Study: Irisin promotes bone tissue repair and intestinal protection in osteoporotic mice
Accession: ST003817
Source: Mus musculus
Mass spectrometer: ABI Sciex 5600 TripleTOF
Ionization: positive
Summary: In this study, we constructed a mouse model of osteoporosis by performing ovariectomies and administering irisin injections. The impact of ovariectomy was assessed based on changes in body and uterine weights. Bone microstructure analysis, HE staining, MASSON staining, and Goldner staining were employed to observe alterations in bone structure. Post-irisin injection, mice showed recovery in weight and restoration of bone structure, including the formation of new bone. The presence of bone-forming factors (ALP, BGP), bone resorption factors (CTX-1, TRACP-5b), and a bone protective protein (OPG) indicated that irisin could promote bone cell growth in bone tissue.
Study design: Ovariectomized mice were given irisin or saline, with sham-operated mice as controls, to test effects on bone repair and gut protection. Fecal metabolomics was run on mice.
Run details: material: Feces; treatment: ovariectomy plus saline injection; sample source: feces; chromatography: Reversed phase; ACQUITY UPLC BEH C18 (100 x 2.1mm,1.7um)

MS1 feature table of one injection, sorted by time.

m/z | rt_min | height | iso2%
488.358 | 11.11 | 2.4e6 | -
403.233 | 11.11 | 2.3e6 | -
211.133 | 11.11 | 7.4e5 | -
493.314 | 11.12 | 1.5e6 | -
708.487 | 11.12 | 1.2e6 | -
405.261 | 11.12 | 1.0e6 | -
142.165 | 11.12 | 9.0e5 | -
581.366 | 11.14 | 9.6e5 | -
110.071 | 11.14 | 9.5e5 | -
125.090 | 11.17 | 5.5e6 | -
621.440 | 11.17 | 8.9e5 | -
112.087 | 11.17 | 8.2e5 | -
100.097 | 11.18 | 1.3e6 | -
126.103 | 11.18 | 6.1e5 | -
87.092 | 11.19 | 5.6e6 | -
400.306 | 11.19 | 7.7e5 | -
83.061 | 11.21 | 6.4e6 | -
99.081 | 11.21 | 6.2e6 | -
113.071 | 11.21 | 5.4e6 | -
85.040 | 11.21 | 5.1e6 | -
140.082 | 11.21 | 4.3e6 | -
101.035 | 11.21 | 4.1e6 | -
123.079 | 11.21 | 3.9e6 | -
99.056 | 11.21 | 3.0e6 | -
76.040 | 11.21 | 2.5e6 | -
115.050 | 11.21 | 1.7e6 | -
81.045 | 11.21 | 1.4e6 | -
112.051 | 11.21 | 1.4e6 | -
156.077 | 11.21 | 1.3e6 | -
125.084 | 11.21 | 8.5e5 | -
100.116 | 11.22 | 3.3e6 | -
101.071 | 11.22 | 3.0e6 | -
142.165 | 11.22 | 1.1e6 | -
110.522 | 11.22 | 8.4e5 | -
752.515 | 11.22 | 7.6e5 | -
413.378 | 11.25 | 1.6e6 | -
128.139 | 11.26 | 1.8e6 | -
98.094 | 11.26 | 1.3e6 | -
108.081 | 11.26 | 6.9e5 | -
154.136 | 11.26 | 6.4e5 | -
153.132 | 11.26 | 6.2e5 | -
85.040 | 11.27 | 1.7e6 | -
128.147 | 11.27 | 1.7e6 | -
142.153 | 11.27 | 1.4e6 | -
284.295 | 11.27 | 5.9e5 | -
83.061 | 11.28 | 5.6e6 | -
113.071 | 11.28 | 4.3e6 | -
101.035 | 11.28 | 3.7e6 | -
101.071 | 11.28 | 2.7e6 | -
112.051 | 11.28 | 1.2e6 | -
559.517 | 11.28 | 1.0e6 | -
87.092 | 11.34 | 5.6e6 | -
85.040 | 11.34 | 1.9e6 | -
231.121 | 11.35 | 8.5e5 | -
338.342 | 11.36 | 5.5e6 | -
155.154 | 11.36 | 3.6e6 | -
115.131 | 11.36 | 3.5e6 | -
587.549 | 11.36 | 1.1e6 | -
123.092 | 11.36 | 6.1e5 | -
128.139 | 11.40 | 1.7e6 | -
123.079 | 11.41 | 2.7e6 | -
85.040 | 11.41 | 1.8e6 | -
112.051 | 11.41 | 9.0e5 | -
125.084 | 11.41 | 8.0e5 | -
98.513 | 11.42 | 5.7e6 | -
154.159 | 11.47 | 7.9e5 | -
101.035 | 11.48 | 5.6e6 | -
113.071 | 11.48 | 3.7e6 | -
76.040 | 11.48 | 3.6e6 | -
101.071 | 11.48 | 3.4e6 | -
115.050 | 11.48 | 2.4e6 | -
99.056 | 11.48 | 2.0e6 | -
112.051 | 11.48 | 1.2e6 | -
97.077 | 11.48 | 1.1e6 | -
128.139 | 11.50 | 2.0e6 | -
245.136 | 11.50 | 7.5e5 | -
84.079 | 11.50 | 6.9e5 | -
75.101 | 11.51 | 2.2e6 | -
83.061 | 11.52 | 6.2e6 | -
113.071 | 11.52 | 4.8e6 | -
101.035 | 11.52 | 3.3e6 | -
112.051 | 11.52 | 1.1e6 | -
128.148 | 11.55 | 1.8e6 | -
153.145 | 11.55 | 6.5e5 | -
75.100 | 11.56 | 2.7e6 | -
98.094 | 11.57 | 1.2e6 | -
88.076 | 11.58 | 4.7e6 | -
100.109 | 11.59 | 4.0e6 | -
142.156 | 11.59 | 2.4e6 | -
163.039 | 11.61 | 1.3e6 | -
143.107 | 11.61 | 7.2e5 | -
83.061 | 11.62 | 5.6e6 | -
101.035 | 11.62 | 5.3e6 | -
113.071 | 11.62 | 4.2e6 | -
101.071 | 11.62 | 3.0e6 | -
123.079 | 11.62 | 2.5e6 | -
81.070 | 11.62 | 2.1e6 | -
112.051 | 11.62 | 1.7e6 | -
110.071 | 11.62 | 1.1e6 | -
219.175 | 11.62 | 1.0e6 | -
125.084 | 11.62 | 9.3e5 | -
100.077 | 11.62 | 8.1e5 | -
113.035 | 11.62 | 7.9e5 | -
112.087 | 11.62 | 7.0e5 | -
153.128 | 11.62 | 6.5e5 | -
126.103 | 11.62 | 6.5e5 | -
121.065 | 11.62 | 6.2e5 | -
199.170 | 11.62 | 6.0e5 | -
85.085 | 11.63 | 4.2e6 | -
140.082 | 11.63 | 3.3e6 | -
89.507 | 11.64 | 3.3e6 | -
383.204 | 11.64 | 1.4e6 | -
397.383 | 11.65 | 3.8e6 | -
85.040 | 11.65 | 2.8e6 | -
99.056 | 11.65 | 2.2e6 | -
100.064 | 11.65 | 1.9e6 | -
81.045 | 11.65 | 1.4e6 | -
156.077 | 11.65 | 1.0e6 | -
142.164 | 11.65 | 5.9e5 | -
101.035 | 11.66 | 3.2e6 | -
129.141 | 11.66 | 8.5e5 | -
98.513 | 11.70 | 6.3e6 | -
398.386 | 11.70 | 1.5e6 | -
110.522 | 11.70 | 1.2e6 | -
75.101 | 11.71 | 2.0e6 | -
83.061 | 11.72 | 5.9e6 | -
113.071 | 11.72 | 5.2e6 | -
76.040 | 11.72 | 2.4e6 | -
99.056 | 11.72 | 2.1e6 | -
85.040 | 11.72 | 1.8e6 | -
140.082 | 11.72 | 1.4e6 | -
112.051 | 11.72 | 8.2e5 | -
128.139 | 11.73 | 2.0e6 | -
98.513 | 11.74 | 4.9e6 | -
430.380 | 11.74 | 1.1e6 | -
429.373 | 11.76 | 1.1e6 | -
460.327 | 11.76 | 6.1e5 | -
406.280 | 11.76 | 5.9e5 | -
99.056 | 11.77 | 2.6e6 | -
100.064 | 11.77 | 1.7e6 | -
81.045 | 11.77 | 1.5e6 | -
125.084 | 11.77 | 6.0e5 | -
110.072 | 11.77 | 5.9e5 | -
100.109 | 11.78 | 4.5e6 | -
101.035 | 11.79 | 4.1e6 | -
101.071 | 11.80 | 2.5e6 | -
100.106 | 11.81 | 6.0e5 | -
85.040 | 11.84 | 2.9e6 | -
139.075 | 11.84 | 1.2e6 | -
87.092 | 11.86 | 5.9e6 | -
89.507 | 11.88 | 3.0e6 | -
123.079 | 11.90 | 2.9e6 | -
140.082 | 11.90 | 2.6e6 | -
85.040 | 11.90 | 2.0e6 | -
81.045 | 11.90 | 1.5e6 | -
128.139 | 11.90 | 1.5e6 | -
112.087 | 11.90 | 6.6e5 | -
83.061 | 11.91 | 5.6e6 | -
113.071 | 11.91 | 5.1e6 | -
101.035 | 11.91 | 4.7e6 | -
76.040 | 11.91 | 2.8e6 | -
101.071 | 11.91 | 2.5e6 | -
110.071 | 11.91 | 9.6e5 | -
97.077 | 11.91 | 9.4e5 | -
112.051 | 11.91 | 9.4e5 | -
121.065 | 11.91 | 6.2e5 | -
115.050 | 11.92 | 1.7e6 | -
100.122 | 11.92 | 5.9e5 | -
141.147 | 11.93 | 1.8e6 | -
142.165 | 11.93 | 1.1e6 | -
99.056 | 11.94 | 2.5e6 | -
110.522 | 11.98 | 1.2e6 | -
98.513 | 11.99 | 5.3e6 | -
127.123 | 11.99 | 3.4e6 | -
369.352 | 12.00 | 4.9e6 | -
152.143 | 12.00 | 9.9e5 | -
144.138 | 12.00 | 9.2e5 | -
100.123 | 12.00 | 7.4e5 | -
128.139 | 12.01 | 1.9e6 | -
143.157 | 12.01 | 5.9e5 | -
75.100 | 12.02 | 2.6e6 | -
100.096 | 12.02 | 1.1e6 | -
89.507 | 12.04 | 3.3e6 | -
128.150 | 12.05 | 7.1e5 | -
129.141 | 12.07 | 8.6e5 | -
125.107 | 12.08 | 1.6e6 | -
128.139 | 12.08 | 1.6e6 | -
142.154 | 12.08 | 1.2e6 | -
101.035 | 12.09 | 4.9e6 | -
83.061 | 12.09 | 4.5e6 | -
113.071 | 12.09 | 3.4e6 | -
101.071 | 12.09 | 2.5e6 | -
76.040 | 12.09 | 1.7e6 | -
115.050 | 12.09 | 1.4e6 | -
85.040 | 12.09 | 1.3e6 | -
99.056 | 12.09 | 1.2e6 | -
112.051 | 12.09 | 1.1e6 | -
110.071 | 12.09 | 7.0e5 | -
87.092 | 12.12 | 5.9e6 | -
89.507 | 12.12 | 3.1e6 | -
